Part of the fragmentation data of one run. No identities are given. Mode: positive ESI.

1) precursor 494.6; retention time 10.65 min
Mz 78.2 Int 27
Mz 159.0 Int 81
Mz 182.9 Int 22
Mz 184.9 Int 24
Mz 206.8 Int 23
Mz 208.9 Int 22
Mz 215.1 Int 21
Mz 226.9 Int 213
Mz 227.0 Int 26
Mz 242.2 Int 25
Mz 259.6 Int 21
Mz 294.9 Int 21
Mz 320.9 Int 32
Mz 362.9 Int 58
Mz 375.8 Int 29
Mz 404.8 Int 22
Mz 420.4 Int 32
Mz 449.0 Int 23
Mz 451.8 Int 34
Mz 461.8 Int 22
Mz 492.4 Int 24
Mz 494.6 Int 999

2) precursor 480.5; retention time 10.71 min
Mz 135.1 Int 25
Mz 140.1 Int 25
Mz 142.2 Int 24
Mz 183.2 Int 28
Mz 221.7 Int 26
Mz 226.9 Int 41
Mz 228.2 Int 40
Mz 229.2 Int 24
Mz 242.3 Int 26
Mz 256.3 Int 107
Mz 284.8 Int 42
Mz 318.7 Int 32
Mz 343.1 Int 26
Mz 347.2 Int 25
Mz 357.4 Int 26
Mz 397.8 Int 26
Mz 437.3 Int 25
Mz 441.3 Int 33
Mz 442.3 Int 27
Mz 447.1 Int 31
Mz 478.8 Int 26
Mz 480.5 Int 999

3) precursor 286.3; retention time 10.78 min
Mz 54.1 Int 50
Mz 76.5 Int 66
Mz 84.9 Int 61
Mz 121.1 Int 63
Mz 130.0 Int 68
Mz 142.1 Int 54
Mz 159.0 Int 72
Mz 218.1 Int 60
Mz 240.2 Int 64
Mz 243.9 Int 52
Mz 245.9 Int 82
Mz 247.0 Int 61
Mz 247.2 Int 51
Mz 266.0 Int 56
Mz 268.3 Int 56
Mz 269.3 Int 51
Mz 283.1 Int 52
Mz 284.1 Int 55
Mz 284.3 Int 109
Mz 284.3 Int 103
Mz 286.2 Int 77
Mz 286.3 Int 999

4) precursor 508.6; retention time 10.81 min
Mz 142.9 Int 46
Mz 148.5 Int 54
Mz 169.5 Int 54
Mz 214.1 Int 52
Mz 218.2 Int 49
Mz 226.9 Int 46
Mz 245.7 Int 57
Mz 250.5 Int 60
Mz 256.3 Int 52
Mz 268.0 Int 50
Mz 270.3 Int 65
Mz 282.3 Int 55
Mz 306.9 Int 61
Mz 311.9 Int 45
Mz 371.2 Int 57
Mz 438.2 Int 56
Mz 441.3 Int 54
Mz 451.2 Int 52
Mz 471.8 Int 50
Mz 492.6 Int 45
Mz 505.5 Int 54
Mz 508.6 Int 999

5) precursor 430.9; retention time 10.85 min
Mz 49.4 Int 85
Mz 49.7 Int 119
Mz 54.8 Int 91
Mz 62.4 Int 95
Mz 91.0 Int 62
Mz 149.0 Int 79
Mz 159.0 Int 175
Mz 159.0 Int 70
Mz 184.9 Int 167
Mz 192.5 Int 99
Mz 227.0 Int 999
Mz 228.0 Int 161
Mz 229.0 Int 89
Mz 252.9 Int 85
Mz 311.3 Int 72
Mz 362.9 Int 66
Mz 428.3 Int 48
Mz 429.2 Int 85
Mz 429.3 Int 68
Mz 429.4 Int 79
Mz 431.3 Int 83

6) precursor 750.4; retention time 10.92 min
Mz 159.0 Int 131
Mz 176.0 Int 76
Mz 226.9 Int 274
Mz 253.9 Int 67
Mz 294.9 Int 81
Mz 308.9 Int 67
Mz 479.1 Int 71
Mz 481.3 Int 70
Mz 498.9 Int 87
Mz 594.9 Int 68
Mz 653.3 Int 79
Mz 693.4 Int 78
Mz 695.3 Int 68
Mz 709.4 Int 999
Mz 710.4 Int 397
Mz 711.4 Int 497
Mz 712.4 Int 134
Mz 713.4 Int 143
Mz 746.6 Int 94
Mz 746.8 Int 79
Mz 747.8 Int 122
Mz 748.6 Int 81

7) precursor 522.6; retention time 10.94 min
Mz 184.9 Int 23
Mz 227.0 Int 27
Mz 252.9 Int 33
Mz 256.3 Int 15
Mz 270.3 Int 30
Mz 271.3 Int 26
Mz 300.3 Int 15
Mz 318.9 Int 20
Mz 320.9 Int 45
Mz 325.2 Int 16
Mz 348.7 Int 20
Mz 388.9 Int 45
Mz 389.4 Int 18
Mz 414.4 Int 17
Mz 452.4 Int 16
Mz 480.5 Int 24
Mz 481.5 Int 24
Mz 502.5 Int 16
Mz 519.6 Int 16
Mz 520.3 Int 17
Mz 520.6 Int 41
Mz 522.6 Int 999

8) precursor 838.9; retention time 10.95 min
Mz 105.8 Int 87
Mz 159.0 Int 133
Mz 226.5 Int 95
Mz 226.9 Int 999
Mz 228.0 Int 91
Mz 235.1 Int 93
Mz 280.4 Int 81
Mz 304.3 Int 85
Mz 353.1 Int 95
Mz 358.8 Int 87
Mz 362.9 Int 388
Mz 430.9 Int 287
Mz 468.8 Int 81
Mz 498.9 Int 133
Mz 564.5 Int 85
Mz 566.9 Int 156
Mz 634.9 Int 109
Mz 700.8 Int 103
Mz 702.9 Int 508
Mz 703.9 Int 107
Mz 770.9 Int 85
Mz 838.6 Int 178

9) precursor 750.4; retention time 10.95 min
Mz 159.0 Int 92
Mz 216.9 Int 88
Mz 227.0 Int 223
Mz 242.9 Int 84
Mz 447.9 Int 86
Mz 489.3 Int 84
Mz 498.9 Int 86
Mz 653.3 Int 123
Mz 654.3 Int 94
Mz 671.5 Int 98
Mz 693.3 Int 88
Mz 709.4 Int 999
Mz 710.4 Int 431
Mz 711.4 Int 470
Mz 712.4 Int 251
Mz 712.5 Int 84
Mz 714.4 Int 94
Mz 746.8 Int 129
Mz 747.8 Int 112
Mz 748.5 Int 90
Mz 748.9 Int 92
Mz 750.6 Int 127

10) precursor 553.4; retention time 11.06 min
Mz 112.7 Int 47
Mz 144.1 Int 48
Mz 173.0 Int 55
Mz 269.1 Int 55
Mz 349.0 Int 47
Mz 362.9 Int 45
Mz 417.0 Int 50
Mz 441.2 Int 197
Mz 442.2 Int 82
Mz 497.1 Int 52
Mz 497.3 Int 999
Mz 497.4 Int 64
Mz 497.4 Int 52
Mz 498.3 Int 351
Mz 498.5 Int 67
Mz 499.3 Int 62
Mz 535.6 Int 48
Mz 550.4 Int 49
Mz 550.6 Int 101
Mz 551.4 Int 69
Mz 551.5 Int 45
Mz 553.6 Int 117

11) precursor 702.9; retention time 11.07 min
Mz 68.7 Int 73
Mz 124.1 Int 79
Mz 159.0 Int 253
Mz 227.0 Int 999
Mz 228.0 Int 178
Mz 275.2 Int 79
Mz 293.0 Int 76
Mz 305.1 Int 70
Mz 362.0 Int 67
Mz 362.9 Int 226
Mz 430.8 Int 82
Mz 430.9 Int 734
Mz 431.9 Int 76
Mz 449.3 Int 71
Mz 498.9 Int 197
Mz 515.0 Int 87
Mz 566.9 Int 177
Mz 670.0 Int 112
Mz 670.5 Int 74
Mz 699.7 Int 70
Mz 700.5 Int 67
Mz 702.5 Int 92

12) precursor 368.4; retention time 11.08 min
Mz 46.1 Int 70
Mz 67.1 Int 80
Mz 108.6 Int 73
Mz 110.8 Int 89
Mz 135.0 Int 73
Mz 199.3 Int 93
Mz 238.1 Int 83
Mz 238.3 Int 78
Mz 252.7 Int 72
Mz 257.7 Int 86
Mz 278.8 Int 86
Mz 282.3 Int 651
Mz 283.3 Int 345
Mz 284.3 Int 86
Mz 302.2 Int 83
Mz 308.3 Int 78
Mz 310.6 Int 72
Mz 326.3 Int 271
Mz 327.3 Int 145
Mz 328.3 Int 77
Mz 368.4 Int 999
Mz 368.4 Int 447

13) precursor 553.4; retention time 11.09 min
Mz 111.1 Int 87
Mz 182.9 Int 88
Mz 189.5 Int 87
Mz 218.1 Int 87
Mz 226.9 Int 90
Mz 254.3 Int 104
Mz 302.4 Int 118
Mz 363.9 Int 92
Mz 382.1 Int 108
Mz 398.2 Int 104
Mz 422.9 Int 98
Mz 441.2 Int 126
Mz 497.3 Int 999
Mz 498.3 Int 448
Mz 499.3 Int 94
Mz 550.6 Int 108
Mz 550.7 Int 100
Mz 551.4 Int 100
Mz 551.6 Int 100
Mz 551.6 Int 151
Mz 553.4 Int 205
Mz 553.6 Int 151

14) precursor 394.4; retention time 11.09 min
Mz 62.3 Int 70
Mz 87.1 Int 83
Mz 94.1 Int 79
Mz 119.1 Int 99
Mz 134.1 Int 147
Mz 159.0 Int 72
Mz 180.2 Int 109
Mz 227.0 Int 165
Mz 247.9 Int 77
Mz 252.4 Int 93
Mz 257.7 Int 73
Mz 266.8 Int 103
Mz 282.2 Int 72
Mz 283.1 Int 72
Mz 308.4 Int 109
Mz 322.2 Int 95
Mz 323.3 Int 70
Mz 325.3 Int 70
Mz 392.2 Int 54
Mz 394.1 Int 70
Mz 394.3 Int 999
Mz 394.4 Int 75

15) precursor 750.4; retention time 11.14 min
Mz 159.0 Int 141
Mz 197.7 Int 86
Mz 226.9 Int 346
Mz 320.9 Int 84
Mz 336.9 Int 90
Mz 366.9 Int 79
Mz 380.9 Int 81
Mz 430.9 Int 134
Mz 448.9 Int 79
Mz 670.0 Int 82
Mz 693.3 Int 81
Mz 709.4 Int 999
Mz 709.7 Int 82
Mz 710.4 Int 385
Mz 711.4 Int 418
Mz 712.4 Int 139
Mz 713.4 Int 90
Mz 746.8 Int 137
Mz 747.8 Int 101
Mz 747.9 Int 121
Mz 748.9 Int 117
Mz 750.5 Int 218

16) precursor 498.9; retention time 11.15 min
Mz 89.8 Int 42
Mz 98.3 Int 49
Mz 132.8 Int 64
Mz 138.7 Int 42
Mz 147.2 Int 45
Mz 159.0 Int 230
Mz 227.0 Int 999
Mz 228.0 Int 65
Mz 228.9 Int 44
Mz 284.8 Int 50
Mz 320.9 Int 92
Mz 337.2 Int 52
Mz 341.0 Int 55
Mz 362.4 Int 48
Mz 362.9 Int 122
Mz 432.9 Int 53
Mz 495.6 Int 120
Mz 496.3 Int 87
Mz 496.6 Int 86
Mz 496.6 Int 69
Mz 496.8 Int 70
Mz 499.3 Int 64

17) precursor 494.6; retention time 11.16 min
Mz 91.0 Int 50
Mz 95.1 Int 50
Mz 159.0 Int 94
Mz 179.7 Int 75
Mz 185.1 Int 50
Mz 200.7 Int 52
Mz 227.0 Int 290
Mz 242.2 Int 96
Mz 257.3 Int 58
Mz 270.3 Int 49
Mz 293.0 Int 57
Mz 294.9 Int 51
Mz 301.3 Int 49
Mz 354.8 Int 65
Mz 362.9 Int 75
Mz 366.8 Int 48
Mz 373.8 Int 48
Mz 396.8 Int 50
Mz 425.9 Int 49
Mz 430.9 Int 55
Mz 463.5 Int 48
Mz 494.6 Int 999

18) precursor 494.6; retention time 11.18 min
Mz 85.0 Int 47
Mz 97.3 Int 35
Mz 113.0 Int 48
Mz 122.1 Int 54
Mz 159.0 Int 72
Mz 193.9 Int 43
Mz 198.4 Int 53
Mz 210.9 Int 42
Mz 218.1 Int 34
Mz 226.9 Int 202
Mz 268.3 Int 35
Mz 288.9 Int 37
Mz 294.8 Int 34
Mz 294.9 Int 37
Mz 326.9 Int 34
Mz 336.8 Int 35
Mz 421.9 Int 38
Mz 424.0 Int 43
Mz 425.3 Int 41
Mz 430.9 Int 40
Mz 448.4 Int 37
Mz 494.6 Int 999

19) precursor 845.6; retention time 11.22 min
Mz 159.0 Int 81
Mz 167.1 Int 83
Mz 206.1 Int 99
Mz 227.0 Int 315
Mz 233.1 Int 112
Mz 242.9 Int 94
Mz 261.1 Int 129
Mz 279.1 Int 377
Mz 280.1 Int 168
Mz 297.1 Int 228
Mz 298.1 Int 124
Mz 362.9 Int 134
Mz 385.2 Int 87
Mz 409.3 Int 84
Mz 456.8 Int 102
Mz 466.8 Int 81
Mz 673.5 Int 109
Mz 674.5 Int 97
Mz 676.9 Int 84
Mz 843.6 Int 94
Mz 843.7 Int 87
Mz 845.6 Int 999

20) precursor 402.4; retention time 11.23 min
Mz 51.6 Int 63
Mz 105.1 Int 87
Mz 121.5 Int 98
Mz 130.0 Int 67
Mz 132.1 Int 154
Mz 150.1 Int 220
Mz 151.1 Int 67
Mz 226.1 Int 63
Mz 230.2 Int 65
Mz 240.8 Int 107
Mz 242.0 Int 87
Mz 320.1 Int 72
Mz 396.9 Int 81
Mz 399.1 Int 67
Mz 399.4 Int 94
Mz 400.3 Int 70
Mz 402.4 Int 999

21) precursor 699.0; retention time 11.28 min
Mz 69.1 Int 76
Mz 119.3 Int 78
Mz 159.0 Int 182
Mz 174.2 Int 86
Mz 200.0 Int 98
Mz 218.3 Int 78
Mz 227.0 Int 999
Mz 247.4 Int 86
Mz 252.9 Int 81
Mz 294.9 Int 93
Mz 312.3 Int 83
Mz 352.9 Int 79
Mz 362.9 Int 159
Mz 394.0 Int 78
Mz 430.9 Int 562
Mz 468.4 Int 79
Mz 498.9 Int 155
Mz 508.6 Int 84
Mz 566.9 Int 150
Mz 634.9 Int 211
Mz 696.5 Int 88
Mz 699.0 Int 287

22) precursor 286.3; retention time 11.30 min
Mz 75.4 Int 75
Mz 109.6 Int 79
Mz 157.0 Int 66
Mz 217.1 Int 66
Mz 220.9 Int 90
Mz 232.9 Int 64
Mz 243.9 Int 66
Mz 246.4 Int 66
Mz 268.3 Int 97
Mz 284.3 Int 125
Mz 286.1 Int 70
Mz 286.2 Int 63
Mz 286.2 Int 84
Mz 286.3 Int 999

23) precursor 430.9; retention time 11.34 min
Mz 45.9 Int 80
Mz 73.9 Int 61
Mz 76.9 Int 73
Mz 91.0 Int 77
Mz 105.7 Int 65
Mz 128.8 Int 64
Mz 146.1 Int 71
Mz 159.0 Int 111
Mz 161.7 Int 61
Mz 184.9 Int 62
Mz 214.6 Int 62
Mz 227.0 Int 999
Mz 228.0 Int 61
Mz 228.9 Int 61
Mz 245.0 Int 77
Mz 252.9 Int 62
Mz 320.9 Int 79
Mz 334.1 Int 83
Mz 362.9 Int 111
Mz 382.4 Int 65
Mz 431.2 Int 70
Mz 431.3 Int 153

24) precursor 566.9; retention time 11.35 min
Mz 91.0 Int 82
Mz 125.1 Int 88
Mz 159.0 Int 661
Mz 227.0 Int 901
Mz 268.3 Int 92
Mz 282.3 Int 102
Mz 294.9 Int 304
Mz 296.0 Int 106
Mz 307.2 Int 88
Mz 362.9 Int 999
Mz 371.2 Int 86
Mz 379.1 Int 80
Mz 430.9 Int 170
Mz 431.9 Int 102
Mz 432.9 Int 88
Mz 464.4 Int 98
Mz 478.5 Int 80
Mz 497.3 Int 208
Mz 510.3 Int 90
Mz 563.4 Int 90
Mz 564.6 Int 108
Mz 566.6 Int 128

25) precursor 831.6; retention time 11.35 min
Mz 159.0 Int 90
Mz 165.2 Int 94
Mz 184.8 Int 90
Mz 201.0 Int 88
Mz 221.1 Int 94
Mz 227.0 Int 377
Mz 285.1 Int 85
Mz 352.9 Int 110
Mz 362.9 Int 110
Mz 430.9 Int 173
Mz 498.9 Int 121
Mz 528.8 Int 77
Mz 566.9 Int 79
Mz 607.3 Int 77
Mz 625.7 Int 94
Mz 692.9 Int 83
Mz 719.5 Int 171
Mz 762.6 Int 83
Mz 773.6 Int 81
Mz 827.6 Int 83
Mz 827.7 Int 86
Mz 831.6 Int 999

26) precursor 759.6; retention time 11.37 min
Mz 159.0 Int 33
Mz 223.1 Int 33
Mz 226.9 Int 80
Mz 231.4 Int 34
Mz 424.0 Int 35
Mz 430.9 Int 38
Mz 431.9 Int 32
Mz 517.3 Int 60
Mz 535.3 Int 161
Mz 536.3 Int 68
Mz 597.1 Int 33
Mz 623.0 Int 32
Mz 630.9 Int 33
Mz 647.4 Int 321
Mz 648.4 Int 128
Mz 649.5 Int 71
Mz 667.8 Int 52
Mz 687.6 Int 39
Mz 755.5 Int 55
Mz 757.0 Int 33
Mz 759.4 Int 35
Mz 759.6 Int 999

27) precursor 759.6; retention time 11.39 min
Mz 52.9 Int 20
Mz 227.0 Int 56
Mz 352.8 Int 33
Mz 362.9 Int 19
Mz 498.9 Int 23
Mz 517.3 Int 33
Mz 535.3 Int 75
Mz 535.4 Int 17
Mz 536.3 Int 25
Mz 537.3 Int 20
Mz 556.8 Int 18
Mz 556.9 Int 20
Mz 638.5 Int 18
Mz 647.4 Int 270
Mz 648.5 Int 66
Mz 649.4 Int 45
Mz 717.1 Int 18
Mz 747.7 Int 18
Mz 755.5 Int 26
Mz 756.6 Int 21
Mz 759.6 Int 999
Mz 759.7 Int 27

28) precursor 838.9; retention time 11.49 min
Mz 65.9 Int 71
Mz 88.5 Int 71
Mz 89.6 Int 74
Mz 159.0 Int 178
Mz 223.3 Int 98
Mz 223.7 Int 71
Mz 226.9 Int 999
Mz 227.0 Int 85
Mz 362.9 Int 230
Mz 425.2 Int 80
Mz 430.9 Int 271
Mz 432.9 Int 73
Mz 498.9 Int 79
Mz 566.9 Int 260
Mz 634.9 Int 133
Mz 702.9 Int 211
Mz 715.0 Int 74
Mz 733.5 Int 71
Mz 756.7 Int 76
Mz 770.9 Int 123
Mz 796.3 Int 73
Mz 834.6 Int 79

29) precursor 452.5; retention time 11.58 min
Mz 216.9 Int 74
Mz 226.9 Int 74
Mz 229.0 Int 107
Mz 296.9 Int 72
Mz 317.8 Int 88
Mz 362.9 Int 74
Mz 371.2 Int 90
Mz 386.2 Int 96
Mz 395.3 Int 92
Mz 413.3 Int 70
Mz 417.8 Int 80
Mz 450.1 Int 96
Mz 450.2 Int 82
Mz 450.3 Int 86
Mz 452.3 Int 90
Mz 452.5 Int 999

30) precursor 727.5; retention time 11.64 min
Mz 119.1 Int 29
Mz 227.0 Int 64
Mz 311.9 Int 26
Mz 323.0 Int 29
Mz 326.9 Int 29
Mz 352.9 Int 22
Mz 370.6 Int 23
Mz 388.9 Int 41
Mz 420.9 Int 26
Mz 430.9 Int 31
Mz 592.8 Int 40
Mz 627.3 Int 27
Mz 685.4 Int 999
Mz 686.4 Int 746
Mz 687.4 Int 149
Mz 687.5 Int 25
Mz 705.5 Int 23
Mz 724.5 Int 39
Mz 727.5 Int 98
Mz 727.6 Int 34
Mz 727.7 Int 35
Mz 727.8 Int 39

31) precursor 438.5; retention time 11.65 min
Mz 146.1 Int 48
Mz 242.1 Int 41
Mz 242.3 Int 146
Mz 243.9 Int 60
Mz 252.9 Int 48
Mz 275.6 Int 57
Mz 301.2 Int 54
Mz 369.7 Int 44
Mz 371.2 Int 96
Mz 372.2 Int 46
Mz 373.0 Int 54
Mz 394.4 Int 48
Mz 397.0 Int 45
Mz 407.8 Int 50
Mz 416.3 Int 45
Mz 436.2 Int 45
Mz 436.5 Int 58
Mz 438.2 Int 42
Mz 438.4 Int 42
Mz 438.5 Int 999
Mz 438.8 Int 46

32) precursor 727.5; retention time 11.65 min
Mz 216.9 Int 45
Mz 218.9 Int 31
Mz 225.8 Int 30
Mz 227.0 Int 115
Mz 233.1 Int 32
Mz 252.9 Int 37
Mz 280.2 Int 37
Mz 320.9 Int 43
Mz 430.9 Int 35
Mz 435.6 Int 30
Mz 442.8 Int 34
Mz 456.8 Int 32
Mz 507.1 Int 28
Mz 523.0 Int 29
Mz 592.8 Int 45
Mz 609.8 Int 34
Mz 685.4 Int 999
Mz 686.4 Int 348
Mz 687.4 Int 92
Mz 688.4 Int 42
Mz 727.5 Int 140
Mz 727.8 Int 33

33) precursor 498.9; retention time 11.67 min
Mz 52.3 Int 38
Mz 90.4 Int 37
Mz 143.5 Int 40
Mz 159.0 Int 246
Mz 225.6 Int 34
Mz 226.3 Int 36
Mz 226.9 Int 37
Mz 227.0 Int 999
Mz 228.0 Int 111
Mz 229.0 Int 58
Mz 293.0 Int 37
Mz 294.9 Int 53
Mz 360.9 Int 36
Mz 362.9 Int 101
Mz 363.9 Int 43
Mz 365.0 Int 38
Mz 430.9 Int 66
Mz 434.3 Int 39
Mz 496.3 Int 76
Mz 496.5 Int 45
Mz 496.8 Int 43
Mz 497.3 Int 97

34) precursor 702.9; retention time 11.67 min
Mz 48.3 Int 91
Mz 57.8 Int 110
Mz 91.0 Int 84
Mz 91.2 Int 89
Mz 130.0 Int 91
Mz 135.0 Int 93
Mz 159.0 Int 348
Mz 178.6 Int 101
Mz 215.0 Int 88
Mz 226.9 Int 919
Mz 228.0 Int 84
Mz 288.5 Int 91
Mz 290.1 Int 139
Mz 294.9 Int 88
Mz 362.9 Int 175
Mz 430.8 Int 84
Mz 430.9 Int 999
Mz 498.9 Int 108
Mz 566.9 Int 207
Mz 699.0 Int 198
Mz 699.5 Int 156
Mz 700.0 Int 133

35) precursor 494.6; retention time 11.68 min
Mz 82.7 Int 66
Mz 91.2 Int 74
Mz 123.1 Int 74
Mz 158.1 Int 63
Mz 159.0 Int 449
Mz 167.0 Int 65
Mz 221.0 Int 65
Mz 226.2 Int 66
Mz 226.9 Int 640
Mz 249.1 Int 66
Mz 270.3 Int 65
Mz 276.2 Int 89
Mz 294.9 Int 118
Mz 359.8 Int 66
Mz 361.8 Int 68
Mz 362.9 Int 140
Mz 396.0 Int 65
Mz 465.8 Int 66
Mz 471.8 Int 68
Mz 489.8 Int 73
Mz 494.5 Int 65
Mz 494.6 Int 999

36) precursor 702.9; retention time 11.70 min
Mz 118.4 Int 70
Mz 159.0 Int 448
Mz 214.2 Int 80
Mz 226.6 Int 73
Mz 226.9 Int 876
Mz 227.9 Int 115
Mz 294.9 Int 235
Mz 298.9 Int 76
Mz 353.1 Int 69
Mz 359.7 Int 74
Mz 362.9 Int 389
Mz 429.7 Int 78
Mz 430.9 Int 999
Mz 431.9 Int 175
Mz 432.9 Int 80
Mz 498.9 Int 353
Mz 566.9 Int 224
Mz 567.9 Int 98
Mz 634.9 Int 73
Mz 667.5 Int 69
Mz 699.0 Int 90
Mz 699.5 Int 160

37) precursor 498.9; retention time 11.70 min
Mz 45.0 Int 53
Mz 52.3 Int 49
Mz 64.9 Int 48
Mz 66.3 Int 52
Mz 102.1 Int 54
Mz 132.7 Int 47
Mz 152.5 Int 51
Mz 157.0 Int 64
Mz 159.0 Int 200
Mz 227.0 Int 999
Mz 228.0 Int 90
Mz 228.2 Int 48
Mz 228.3 Int 52
Mz 292.9 Int 51
Mz 294.9 Int 121
Mz 362.9 Int 143
Mz 363.9 Int 100
Mz 364.9 Int 56
Mz 495.6 Int 75
Mz 496.3 Int 75
Mz 496.5 Int 66
Mz 496.8 Int 49

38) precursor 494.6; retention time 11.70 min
Mz 91.0 Int 71
Mz 135.0 Int 82
Mz 146.1 Int 86
Mz 159.0 Int 145
Mz 191.0 Int 89
Mz 223.2 Int 84
Mz 227.0 Int 549
Mz 228.4 Int 71
Mz 240.3 Int 64
Mz 256.3 Int 78
Mz 270.3 Int 73
Mz 293.0 Int 75
Mz 312.8 Int 78
Mz 362.9 Int 148
Mz 379.1 Int 66
Mz 391.9 Int 68
Mz 413.3 Int 70
Mz 429.4 Int 73
Mz 455.3 Int 66
Mz 456.3 Int 68
Mz 471.8 Int 71
Mz 494.6 Int 999

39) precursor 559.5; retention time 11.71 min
Mz 58.4 Int 95
Mz 141.6 Int 106
Mz 159.0 Int 222
Mz 162.9 Int 74
Mz 169.2 Int 93
Mz 205.9 Int 70
Mz 216.9 Int 89
Mz 218.9 Int 85
Mz 226.9 Int 91
Mz 245.1 Int 89
Mz 281.3 Int 89
Mz 314.2 Int 91
Mz 352.9 Int 155
Mz 362.9 Int 100
Mz 390.2 Int 102
Mz 434.9 Int 87
Mz 529.3 Int 95
Mz 556.3 Int 89
Mz 557.3 Int 97
Mz 557.4 Int 78
Mz 559.4 Int 184
Mz 559.5 Int 999

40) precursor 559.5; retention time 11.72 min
Mz 105.0 Int 98
Mz 226.9 Int 120
Mz 228.0 Int 93
Mz 242.9 Int 63
Mz 252.0 Int 68
Mz 291.2 Int 60
Mz 333.2 Int 62
Mz 352.9 Int 63
Mz 420.9 Int 63
Mz 481.6 Int 83
Mz 486.4 Int 63
Mz 489.3 Int 90
Mz 524.4 Int 73
Mz 555.9 Int 110
Mz 556.4 Int 87
Mz 556.5 Int 65
Mz 557.5 Int 78
Mz 557.9 Int 60
Mz 559.3 Int 77
Mz 559.4 Int 230
Mz 559.5 Int 999
Mz 559.6 Int 62

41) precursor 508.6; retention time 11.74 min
Mz 81.1 Int 17
Mz 102.1 Int 15
Mz 117.4 Int 15
Mz 131.4 Int 13
Mz 135.1 Int 14
Mz 159.0 Int 28
Mz 172.2 Int 14
Mz 227.0 Int 24
Mz 242.3 Int 15
Mz 256.3 Int 83
Mz 257.3 Int 26
Mz 270.3 Int 15
Mz 282.3 Int 16
Mz 284.3 Int 45
Mz 309.3 Int 14
Mz 316.8 Int 15
Mz 324.3 Int 16
Mz 395.7 Int 17
Mz 480.2 Int 16
Mz 501.5 Int 16
Mz 505.2 Int 15
Mz 508.5 Int 999

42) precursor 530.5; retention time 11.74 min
Mz 148.9 Int 52
Mz 158.0 Int 46
Mz 159.0 Int 59
Mz 181.8 Int 45
Mz 227.0 Int 160
Mz 279.3 Int 59
Mz 305.2 Int 45
Mz 336.9 Int 43
Mz 337.9 Int 39
Mz 350.9 Int 45
Mz 362.9 Int 70
Mz 430.1 Int 56
Mz 497.4 Int 45
Mz 497.8 Int 44
Mz 498.9 Int 40
Mz 522.2 Int 43
Mz 523.2 Int 42
Mz 523.6 Int 44
Mz 524.6 Int 42
Mz 527.9 Int 42
Mz 528.5 Int 137
Mz 530.5 Int 999

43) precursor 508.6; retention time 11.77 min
Mz 136.3 Int 11
Mz 167.0 Int 8
Mz 200.1 Int 10
Mz 256.3 Int 47
Mz 257.3 Int 20
Mz 258.3 Int 9
Mz 284.3 Int 69
Mz 285.3 Int 12
Mz 294.9 Int 9
Mz 297.9 Int 9
Mz 306.9 Int 9
Mz 312.3 Int 14
Mz 320.1 Int 9
Mz 366.9 Int 9
Mz 373.2 Int 8
Mz 393.1 Int 10
Mz 483.7 Int 8
Mz 499.1 Int 10
Mz 505.5 Int 9
Mz 506.5 Int 9
Mz 508.3 Int 11
Mz 508.5 Int 999

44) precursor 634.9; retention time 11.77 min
Mz 91.0 Int 69
Mz 156.0 Int 72
Mz 159.0 Int 452
Mz 160.0 Int 71
Mz 188.9 Int 90
Mz 227.0 Int 999
Mz 228.0 Int 67
Mz 252.2 Int 67
Mz 252.9 Int 69
Mz 255.2 Int 71
Mz 282.3 Int 72
Mz 284.3 Int 74
Mz 294.9 Int 67
Mz 295.0 Int 85
Mz 362.9 Int 455
Mz 390.1 Int 67
Mz 430.9 Int 553
Mz 496.3 Int 90
Mz 498.9 Int 204
Mz 566.9 Int 115
Mz 631.4 Int 77
Mz 631.5 Int 85

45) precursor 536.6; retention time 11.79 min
Mz 200.9 Int 99
Mz 227.0 Int 75
Mz 256.3 Int 134
Mz 257.3 Int 123
Mz 269.0 Int 70
Mz 281.3 Int 81
Mz 282.3 Int 140
Mz 284.3 Int 128
Mz 285.3 Int 81
Mz 294.9 Int 75
Mz 299.3 Int 87
Mz 399.2 Int 78
Mz 405.0 Int 71
Mz 467.3 Int 75
Mz 492.6 Int 123
Mz 531.4 Int 87
Mz 533.6 Int 73
Mz 533.8 Int 76
Mz 534.3 Int 82
Mz 534.6 Int 79
Mz 534.8 Int 75
Mz 536.6 Int 999

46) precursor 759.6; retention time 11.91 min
Mz 153.1 Int 20
Mz 227.0 Int 52
Mz 242.9 Int 22
Mz 362.9 Int 37
Mz 430.9 Int 23
Mz 440.8 Int 20
Mz 488.9 Int 39
Mz 498.9 Int 32
Mz 517.3 Int 45
Mz 535.3 Int 29
Mz 556.9 Int 20
Mz 570.9 Int 22
Mz 612.7 Int 24
Mz 624.9 Int 22
Mz 647.4 Int 155
Mz 648.5 Int 44
Mz 650.4 Int 22
Mz 716.3 Int 20
Mz 757.0 Int 28
Mz 757.7 Int 41
Mz 759.6 Int 999
Mz 759.9 Int 29

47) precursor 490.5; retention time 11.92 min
Mz 98.8 Int 61
Mz 133.0 Int 57
Mz 141.0 Int 58
Mz 162.1 Int 57
Mz 188.4 Int 71
Mz 199.0 Int 62
Mz 216.9 Int 111
Mz 226.9 Int 74
Mz 281.4 Int 50
Mz 340.4 Int 53
Mz 353.1 Int 54
Mz 354.9 Int 54
Mz 381.3 Int 58
Mz 412.7 Int 63
Mz 434.9 Int 72
Mz 455.0 Int 65
Mz 488.3 Int 58
Mz 488.3 Int 76
Mz 488.5 Int 75
Mz 488.8 Int 50
Mz 490.3 Int 63
Mz 490.5 Int 999

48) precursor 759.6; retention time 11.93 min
Mz 91.0 Int 33
Mz 149.9 Int 38
Mz 216.9 Int 38
Mz 218.9 Int 50
Mz 227.0 Int 149
Mz 227.0 Int 39
Mz 243.9 Int 50
Mz 280.2 Int 34
Mz 430.9 Int 45
Mz 491.0 Int 34
Mz 535.3 Int 61
Mz 536.3 Int 44
Mz 536.3 Int 34
Mz 556.9 Int 58
Mz 647.4 Int 188
Mz 648.5 Int 113
Mz 649.4 Int 45
Mz 757.0 Int 53
Mz 757.5 Int 54
Mz 757.7 Int 35
Mz 758.0 Int 35
Mz 759.6 Int 999

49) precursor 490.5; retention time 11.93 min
Mz 142.1 Int 29
Mz 201.9 Int 35
Mz 218.9 Int 30
Mz 224.0 Int 29
Mz 227.0 Int 59
Mz 270.3 Int 28
Mz 287.0 Int 29
Mz 352.9 Int 29
Mz 353.3 Int 29
Mz 357.2 Int 42
Mz 414.4 Int 29
Mz 423.5 Int 27
Mz 451.0 Int 32
Mz 466.0 Int 40
Mz 472.8 Int 27
Mz 487.5 Int 35
Mz 487.5 Int 41
Mz 488.3 Int 54
Mz 488.8 Int 32
Mz 490.2 Int 33
Mz 490.3 Int 37
Mz 490.5 Int 999

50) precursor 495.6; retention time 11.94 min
Mz 91.0 Int 68
Mz 149.1 Int 80
Mz 157.4 Int 62
Mz 159.0 Int 236
Mz 226.9 Int 999
Mz 227.0 Int 65
Mz 270.3 Int 91
Mz 292.2 Int 68
Mz 294.9 Int 86
Mz 307.1 Int 69
Mz 348.4 Int 68
Mz 362.9 Int 142
Mz 363.9 Int 76
Mz 453.8 Int 63
Mz 467.3 Int 88
Mz 475.8 Int 74
Mz 492.5 Int 168
Mz 493.2 Int 71
Mz 493.3 Int 74
Mz 495.3 Int 71
Mz 495.6 Int 587
Mz 495.8 Int 71

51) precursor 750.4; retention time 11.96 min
Mz 50.3 Int 48
Mz 227.0 Int 136
Mz 239.0 Int 49
Mz 362.9 Int 64
Mz 430.9 Int 96
Mz 631.4 Int 71
Mz 653.3 Int 53
Mz 676.2 Int 50
Mz 693.4 Int 49
Mz 694.4 Int 67
Mz 695.3 Int 75
Mz 696.3 Int 57
Mz 709.4 Int 999
Mz 710.4 Int 388
Mz 711.4 Int 580
Mz 712.4 Int 245
Mz 713.4 Int 77
Mz 746.8 Int 131
Mz 747.6 Int 50
Mz 750.4 Int 50
Mz 750.5 Int 60
Mz 750.5 Int 49

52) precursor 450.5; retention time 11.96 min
Mz 67.4 Int 752
Mz 159.0 Int 456
Mz 177.2 Int 592
Mz 178.0 Int 518
Mz 181.0 Int 481
Mz 227.0 Int 999
Mz 228.3 Int 555
Mz 243.9 Int 358
Mz 259.0 Int 432
Mz 261.0 Int 530
Mz 300.9 Int 579
Mz 341.4 Int 765
Mz 394.4 Int 469
Mz 405.4 Int 777
Mz 433.4 Int 481
Mz 447.3 Int 555

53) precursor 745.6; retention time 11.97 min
Mz 132.3 Int 80
Mz 133.0 Int 107
Mz 184.9 Int 84
Mz 199.2 Int 76
Mz 214.2 Int 94
Mz 226.9 Int 233
Mz 235.2 Int 113
Mz 252.9 Int 76
Mz 263.1 Int 76
Mz 269.0 Int 78
Mz 278.2 Int 89
Mz 351.1 Int 94
Mz 472.9 Int 122
Mz 544.4 Int 84
Mz 633.4 Int 191
Mz 653.3 Int 87
Mz 709.4 Int 999
Mz 710.4 Int 291
Mz 744.0 Int 89
Mz 745.4 Int 85
Mz 745.6 Int 447
Mz 745.8 Int 96

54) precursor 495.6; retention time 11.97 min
Mz 111.2 Int 74
Mz 124.5 Int 67
Mz 135.9 Int 72
Mz 159.0 Int 111
Mz 175.0 Int 74
Mz 182.4 Int 77
Mz 208.7 Int 69
Mz 227.0 Int 999
Mz 228.0 Int 100
Mz 228.2 Int 70
Mz 294.9 Int 64
Mz 362.9 Int 306
Mz 430.9 Int 98
Mz 438.9 Int 67
Mz 472.8 Int 65
Mz 492.5 Int 136
Mz 493.3 Int 80
Mz 493.5 Int 79
Mz 495.3 Int 70
Mz 495.5 Int 97
Mz 495.6 Int 247
Mz 495.8 Int 105

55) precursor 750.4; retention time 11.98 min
Mz 159.0 Int 29
Mz 227.0 Int 56
Mz 362.9 Int 27
Mz 571.2 Int 23
Mz 631.4 Int 28
Mz 653.3 Int 36
Mz 685.4 Int 29
Mz 693.3 Int 61
Mz 694.4 Int 29
Mz 695.3 Int 42
Mz 696.4 Int 24
Mz 702.9 Int 29
Mz 709.4 Int 999
Mz 710.4 Int 515
Mz 711.4 Int 536
Mz 712.4 Int 183
Mz 713.4 Int 49
Mz 746.8 Int 32
Mz 747.6 Int 34
Mz 747.8 Int 56
Mz 748.9 Int 24
Mz 750.4 Int 29

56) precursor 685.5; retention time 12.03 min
Mz 227.0 Int 149
Mz 271.0 Int 72
Mz 294.9 Int 48
Mz 301.2 Int 58
Mz 325.1 Int 51
Mz 327.1 Int 47
Mz 347.0 Int 48
Mz 352.8 Int 58
Mz 362.9 Int 72
Mz 362.9 Int 113
Mz 364.2 Int 51
Mz 437.2 Int 47
Mz 516.4 Int 51
Mz 570.6 Int 48
Mz 575.4 Int 51
Mz 647.4 Int 48
Mz 650.4 Int 49
Mz 669.0 Int 67
Mz 682.6 Int 46
Mz 683.4 Int 70
Mz 685.4 Int 999
Mz 685.5 Int 102

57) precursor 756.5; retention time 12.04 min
Mz 146.1 Int 65
Mz 159.0 Int 58
Mz 227.0 Int 64
Mz 269.0 Int 33
Mz 362.9 Int 83
Mz 430.9 Int 50
Mz 535.3 Int 33
Mz 624.9 Int 33
Mz 647.4 Int 92
Mz 648.4 Int 56
Mz 692.8 Int 35
Mz 695.4 Int 37
Mz 710.4 Int 44
Mz 711.4 Int 817
Mz 712.4 Int 999
Mz 712.7 Int 43
Mz 713.4 Int 403
Mz 714.4 Int 137
Mz 752.4 Int 50
Mz 753.4 Int 43
Mz 754.4 Int 87
Mz 756.5 Int 119

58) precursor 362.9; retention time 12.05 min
Mz 81.9 Int 60
Mz 91.8 Int 84
Mz 105.3 Int 63
Mz 125.9 Int 89
Mz 138.8 Int 68
Mz 152.1 Int 58
Mz 154.3 Int 61
Mz 159.0 Int 895
Mz 161.1 Int 66
Mz 196.7 Int 71
Mz 225.9 Int 66
Mz 227.0 Int 999
Mz 227.0 Int 89
Mz 278.8 Int 63
Mz 294.9 Int 144
Mz 298.0 Int 94
Mz 360.2 Int 40
Mz 361.2 Int 68
Mz 361.2 Int 61
Mz 361.3 Int 86
Mz 363.2 Int 58
Mz 363.2 Int 46

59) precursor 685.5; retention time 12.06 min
Mz 150.1 Int 82
Mz 159.0 Int 82
Mz 227.0 Int 137
Mz 282.3 Int 70
Mz 290.3 Int 75
Mz 302.2 Int 66
Mz 320.9 Int 66
Mz 326.6 Int 67
Mz 345.2 Int 75
Mz 362.9 Int 149
Mz 396.4 Int 75
Mz 412.9 Int 72
Mz 430.9 Int 126
Mz 498.9 Int 66
Mz 547.9 Int 75
Mz 566.9 Int 123
Mz 581.8 Int 67
Mz 631.1 Int 67
Mz 683.4 Int 118
Mz 685.2 Int 67
Mz 685.4 Int 70
Mz 685.4 Int 999

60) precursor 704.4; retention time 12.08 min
Mz 127.2 Int 77
Mz 147.1 Int 261
Mz 159.0 Int 161
Mz 227.0 Int 626
Mz 289.1 Int 306
Mz 290.1 Int 107
Mz 294.9 Int 128
Mz 305.1 Int 95
Mz 345.2 Int 663
Mz 346.2 Int 143
Mz 361.1 Int 131
Mz 362.9 Int 225
Mz 401.2 Int 272
Mz 402.2 Int 80
Mz 417.2 Int 151
Mz 418.2 Int 79
Mz 430.9 Int 838
Mz 431.9 Int 88
Mz 498.9 Int 141
Mz 566.9 Int 82
Mz 701.4 Int 73
Mz 704.4 Int 999

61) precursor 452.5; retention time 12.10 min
Mz 172.9 Int 78
Mz 227.2 Int 74
Mz 252.9 Int 68
Mz 257.3 Int 80
Mz 274.1 Int 74
Mz 282.3 Int 78
Mz 284.3 Int 78
Mz 318.9 Int 74
Mz 343.1 Int 74
Mz 386.2 Int 72
Mz 394.6 Int 72
Mz 433.3 Int 74
Mz 450.2 Int 92
Mz 452.5 Int 999

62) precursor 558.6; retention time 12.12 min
Mz 130.8 Int 50
Mz 159.0 Int 73
Mz 196.2 Int 44
Mz 216.9 Int 54
Mz 226.9 Int 126
Mz 228.0 Int 46
Mz 286.9 Int 53
Mz 294.9 Int 55
Mz 357.1 Int 46
Mz 366.1 Int 44
Mz 437.2 Int 49
Mz 491.5 Int 54
Mz 518.0 Int 46
Mz 518.3 Int 63
Mz 518.3 Int 44
Mz 524.5 Int 51
Mz 526.8 Int 56
Mz 555.4 Int 58
Mz 556.4 Int 65
Mz 558.4 Int 71
Mz 558.6 Int 999
Mz 558.9 Int 51

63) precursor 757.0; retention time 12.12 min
Mz 216.9 Int 22
Mz 226.9 Int 84
Mz 556.9 Int 32
Mz 686.4 Int 23
Mz 711.4 Int 142
Mz 712.1 Int 30
Mz 712.4 Int 999
Mz 713.4 Int 412
Mz 714.4 Int 84
Mz 715.4 Int 33
Mz 753.4 Int 62
Mz 754.4 Int 30
Mz 757.0 Int 34

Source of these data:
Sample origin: Cyanobacteria
MS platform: maXis
Preparation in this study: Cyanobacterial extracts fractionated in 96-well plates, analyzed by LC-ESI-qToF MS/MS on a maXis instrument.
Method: LC-ESI-qToF MS/MS, maXis
Data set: Cyanobacteria
